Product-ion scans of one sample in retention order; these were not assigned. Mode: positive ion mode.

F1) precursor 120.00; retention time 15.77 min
#Peak m/z	height
50.016	22
51.023	22
53.003	16
53.039	32
55.018	12
55.055	74
58.029	15
58.065	39
59.049	40
59.073	31
60.045	16
62.929	12
65.039	49
67.054	62
69.070	25
79.059	55
81.077	42
91.059	100
93.074	22
95.053	35
95.090	15
98.988	27
100.079	34
103.057	13
105.046	23
105.071	36
115.054	13
118.086	22

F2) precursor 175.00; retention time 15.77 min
#Peak m/z	height
51.023	13
53.003	11
53.039	14
55.055	77
57.070	59
65.039	24
67.054	26
69.070	30
71.049	13
71.086	19
74.060	25
79.059	20
81.077	30
83.093	100
88.082	77
91.059	32
93.074	19
95.054	15
95.090	28
100.116	53
102.094	36
105.071	21
107.087	19
109.101	16
115.054	18
119.086	18
138.993	16
172.170	52

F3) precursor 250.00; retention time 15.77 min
#Peak m/z	height
53.039	30
55.055	60
57.070	44
65.039	36
67.054	59
69.070	52
71.049	27
71.086	24
77.041	26
79.059	54
81.077	81
83.093	42
91.059	85
93.074	37
95.053	33
95.090	100
97.105	25
105.071	31
107.087	39
109.101	70
115.054	40
119.086	26
121.101	44
123.117	31
128.062	34
133.101	25
135.117	33
246.243	28

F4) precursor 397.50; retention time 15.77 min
#Peak m/z	height
55.055	8
57.070	4
59.061	100
67.054	9
69.070	5
79.059	9
81.077	8
91.059	19
93.074	5
95.053	3
95.090	7
105.071	7
107.087	5
109.101	5
117.070	4
119.086	48
120.089	5
121.101	4
135.080	3
333.104	8

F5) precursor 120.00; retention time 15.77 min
#Peak m/z	height
50.016	21
51.023	20
53.003	14
53.039	29
55.055	68
58.029	14
58.065	40
59.049	44
59.073	29
60.045	15
62.929	12
65.039	42
67.054	58
69.034	11
69.070	25
79.059	55
81.077	43
91.059	100
93.074	23
95.054	32
95.090	17
98.988	25
100.079	31
103.057	12
105.046	24
105.071	34
115.054	12
118.086	24

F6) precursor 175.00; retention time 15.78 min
#Peak m/z	height
51.023	16
53.039	16
55.055	80
57.070	52
65.039	29
67.054	28
69.070	30
71.086	18
74.060	20
77.041	14
79.059	20
81.077	33
83.093	100
88.082	64
91.059	39
93.074	24
95.054	18
95.090	35
100.116	55
102.094	31
105.071	26
107.087	22
109.101	18
115.054	21
119.086	24
121.101	14
133.101	14
172.170	46

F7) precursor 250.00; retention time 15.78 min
#Peak m/z	height
53.039	27
55.055	62
57.070	40
65.039	34
67.054	60
69.070	54
71.049	23
71.086	23
77.041	23
79.059	50
81.077	78
83.093	45
91.059	76
93.074	34
95.054	28
95.090	100
97.105	28
105.071	30
107.087	35
109.101	68
115.054	35
119.086	25
121.101	39
123.117	32
128.062	27
133.101	22
135.117	31
219.174	22

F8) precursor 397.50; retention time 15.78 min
#Peak m/z	height
55.055	9
57.070	5
59.061	100
67.054	9
69.070	5
79.059	9
81.077	9
91.059	17
93.074	5
95.054	3
95.090	7
105.071	7
107.087	5
109.101	5
117.070	3
119.086	37
120.089	4
121.101	4
123.117	3
333.104	6

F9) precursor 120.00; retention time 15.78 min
#Peak m/z	height
50.015	21
51.023	21
53.003	15
53.039	32
55.018	11
55.055	70
58.029	14
58.065	41
59.049	42
59.073	30
60.045	16
62.929	15
65.039	46
67.054	63
69.070	25
79.059	52
81.077	40
91.059	100
93.074	21
95.053	36
95.090	17
98.988	24
100.079	33
103.057	11
105.046	25
105.071	32
115.054	12
118.086	23

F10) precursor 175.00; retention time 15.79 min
#Peak m/z	height
53.039	13
55.055	68
57.070	37
62.929	13
65.039	22
67.054	23
69.070	23
71.086	12
74.060	13
79.059	20
81.077	27
83.093	100
88.082	36
91.059	31
93.074	19
95.053	14
95.090	25
100.116	54
102.094	19
105.071	22
107.087	19
109.101	16
115.054	17
119.086	19
121.101	12
133.101	12
138.993	17
172.170	27

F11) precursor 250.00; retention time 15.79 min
#Peak m/z	height
53.039	25
55.055	58
57.070	39
65.039	32
67.054	60
69.070	51
71.049	23
71.086	21
77.041	24
79.059	50
81.077	75
83.093	41
91.059	74
93.074	31
95.054	27
95.090	100
97.105	26
105.071	30
107.087	34
109.101	66
115.054	35
119.086	24
121.101	36
123.117	30
128.062	27
133.101	25
135.117	31
219.174	20

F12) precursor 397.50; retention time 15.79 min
#Peak m/z	height
55.055	9
57.034	3
57.070	5
59.061	100
67.054	10
69.070	6
77.041	3
79.059	10
81.077	10
91.059	18
93.074	6
95.053	3
95.090	8
98.988	3
99.084	3
105.071	8
107.087	5
109.101	6
117.070	3
119.086	34
120.089	3
121.101	4
123.117	4
333.104	7

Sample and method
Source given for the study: Air samples (PM2.5)
Acquired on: Q Exactive HF-X
This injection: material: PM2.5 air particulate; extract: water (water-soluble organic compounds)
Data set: MCOH LC-Orbitrap HRMS ESI+ WSOC Dataset
